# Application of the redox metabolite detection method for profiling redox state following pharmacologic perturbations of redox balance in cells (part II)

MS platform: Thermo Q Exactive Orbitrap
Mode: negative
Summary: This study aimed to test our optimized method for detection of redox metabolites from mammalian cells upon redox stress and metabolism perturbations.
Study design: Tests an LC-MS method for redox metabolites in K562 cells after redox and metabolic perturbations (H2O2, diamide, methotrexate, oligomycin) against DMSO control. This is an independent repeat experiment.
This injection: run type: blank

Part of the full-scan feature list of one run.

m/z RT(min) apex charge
292.906 13.29 1.3e4 -
133.066 13.29 1.3e4 -
198.990 13.32 2.2e4 -
117.056 13.32 2.1e4 -
235.905 13.32 2.0e4 -
416.842 13.32 1.7e4 -
368.870 13.36 1.9e4 -
223.925 13.36 1.8e4 -
309.893 13.36 1.7e4 -
289.897 13.36 1.7e4 -
96.009 13.36 1.3e4 -
295.138 13.36 1.3e4 -
260.129 13.36 1.3e4 -
155.072 13.40 2.5e4 -
370.862 13.40 2.4e4 -
112.986 13.40 1.9e4 -
312.915 13.40 1.8e4 -
377.984 13.40 1.7e4 -
222.930 13.40 1.5e4 -
436.832 13.40 1.4e4 -
170.082 13.43 2.4e4 -
116.035 13.43 2.4e4 -
250.153 13.43 2.3e4 -
199.134 13.43 2.0e4 -
348.876 13.43 1.6e4 -
258.921 13.43 1.6e4 -
256.947 13.43 1.5e4 -
119.035 13.43 1.4e4 -
286.889 13.43 1.3e4 -
242.904 13.43 1.3e4 -
256.911 13.47 2.9e4 2
116.080 13.47 2.7e4 -
164.940 13.47 2.4e4 -
259.920 13.47 2.3e4 -
134.982 13.47 2.2e4 -
234.158 13.47 2.1e4 -
86.025 13.47 1.9e4 -
127.004 13.47 1.5e4 -
74.025 13.47 1.5e4 -
173.046 13.47 1.4e4 -
140.035 13.47 1.4e4 -
114.056 13.51 3.0e4 -
378.874 13.51 2.4e4 -
187.061 13.51 2.0e4 -
265.164 13.51 1.8e4 -
347.879 13.51 1.7e4 -
305.922 13.51 1.7e4 -
74.033 13.51 1.6e4 -
264.900 13.51 1.6e4 -
316.883 13.51 1.6e4 -
151.077 13.51 1.5e4 -
221.082 13.51 1.4e4 -
112.040 13.51 1.3e4 -
278.881 13.51 1.3e4 -
141.056 13.54 2.4e4 -
234.945 13.54 2.2e4 -
72.993 13.54 1.9e4 -
313.903 13.54 1.8e4 -
292.906 13.54 1.7e4 -
262.153 13.54 1.7e4 -
153.092 13.54 1.6e4 -
187.001 13.54 1.4e4 -
236.174 13.54 1.3e4 -
372.877 13.54 1.3e4 -
150.002 13.58 2.4e4 -
166.041 13.58 2.1e4 -
177.129 13.58 2.0e4 -
245.039 13.58 1.7e4 -
275.013 13.58 1.3e4 -
150.938 13.58 1.3e4 -
386.869 13.58 1.3e4 -
93.001 13.61 2.1e4 -
201.113 13.61 1.9e4 -
105.046 13.61 1.8e4 -
153.031 13.61 1.7e4 -
281.907 13.61 1.6e4 -
316.894 13.61 1.5e4 -
221.182 13.61 1.3e4 -
133.985 13.65 2.1e4 -
125.024 13.65 2.0e4 -
121.066 13.65 1.8e4 -
198.990 13.65 1.8e4 -
410.885 13.65 1.6e4 -
258.948 13.65 1.4e4 -
223.077 13.69 2.4e4 -
135.945 13.69 2.0e4 -
255.901 13.69 2.0e4 -
312.915 13.69 1.7e4 -
168.961 13.69 1.7e4 -
134.973 13.69 1.6e4 -
431.031 13.69 1.4e4 -
109.041 13.72 2.7e4 -
300.894 13.72 2.4e4 -
173.958 13.72 2.3e4 -
131.071 13.72 2.3e4 -
150.002 13.72 2.2e4 -
168.013 13.72 2.1e4 -
126.031 13.72 2.1e4 -
174.955 13.72 1.8e4 -
249.171 13.72 1.8e4 -
167.024 13.72 1.7e4 -
298.872 13.72 1.7e4 -
265.910 13.72 1.6e4 -
123.056 13.72 1.5e4 -
347.879 13.72 1.5e4 -
286.889 13.72 1.5e4 -
288.920 13.72 1.5e4 -
192.976 13.72 1.4e4 -
123.009 13.72 1.3e4 -
190.919 13.76 2.2e4 -
136.962 13.76 2.1e4 -
306.919 13.76 1.7e4 -
298.047 13.76 1.7e4 -
348.875 13.76 1.6e4 -
294.912 13.76 1.6e4 -
452.809 13.76 1.6e4 -
111.045 13.76 1.6e4 -
360.853 13.76 1.5e4 -
340.897 13.76 1.5e4 -
239.923 13.76 1.3e4 -
232.925 13.80 2.9e4 -
112.986 13.80 2.2e4 -
93.018 13.80 1.5e4 -
222.930 13.80 1.5e4 -
158.935 13.80 1.4e4 -
394.966 13.83 2.8e4 -
336.868 13.83 2.4e4 -
236.105 13.83 2.3e4 -
320.897 13.83 2.3e4 -
264.900 13.83 2.1e4 -
181.014 13.83 1.9e4 -
234.933 13.83 1.8e4 -
83.014 13.83 1.5e4 -
173.118 13.83 1.5e4 -
247.170 13.83 1.3e4 -
114.020 13.87 2.1e4 -
224.907 13.87 2.0e4 -
163.077 13.87 1.8e4 -
151.077 13.87 1.8e4 -
133.985 13.87 1.6e4 -
258.921 13.87 1.5e4 -
319.875 13.87 1.5e4 -
198.955 13.91 2.3e4 -
133.014 13.91 2.3e4 -
228.205 13.91 2.2e4 -
208.935 13.91 2.1e4 -
112.040 13.91 1.8e4 -
74.033 13.91 1.7e4 -
121.041 13.91 1.5e4 -
152.984 13.91 1.5e4 -
314.849 13.91 1.5e4 -
292.906 13.91 1.3e4 -
297.886 13.94 2.1e4 -
170.102 13.94 2.0e4 -
173.046 13.94 1.9e4 -
309.173 13.94 1.6e4 -
262.153 13.94 1.6e4 -
134.961 13.98 2.6e4 -
203.929 13.98 2.3e4 -
201.113 13.98 1.7e4 -
305.995 13.98 1.6e4 -
93.019 13.98 1.6e4 -
290.017 14.02 1.6e4 -
235.182 14.02 1.5e4 -
260.893 14.02 1.5e4 -
210.918 14.02 1.5e4 -
414.847 14.02 1.4e4 -
239.923 14.02 1.4e4 -
328.169 14.02 1.3e4 -
235.905 14.05 2.1e4 -
194.940 14.05 1.7e4 -
348.875 14.05 1.6e4 -
150.938 14.05 1.6e4 -
386.869 14.05 1.6e4 -
173.958 14.09 2.2e4 -
116.035 14.09 2.1e4 -
156.067 14.09 1.7e4 -
166.041 14.09 1.7e4 -
198.990 14.09 1.6e4 -
156.940 14.09 1.4e4 -
207.012 14.09 1.3e4 -
141.056 14.13 2.6e4 -
322.899 14.13 2.0e4 -
134.982 14.13 1.9e4 -
289.897 14.13 1.6e4 -
112.040 14.13 1.6e4 -
201.077 14.13 1.5e4 -
103.040 14.16 2.4e4 -
159.103 14.16 1.9e4 -
114.952 14.16 1.6e4 -
411.959 14.16 1.5e4 -
152.984 14.16 1.5e4 -
500.815 14.16 1.3e4 -
276.892 14.16 1.3e4 -
281.907 14.20 1.8e4 -
96.009 14.20 1.7e4 -
72.993 14.20 1.6e4 -
123.057 14.20 1.5e4 -
305.922 14.20 1.3e4 -
223.134 14.24 2.2e4 -
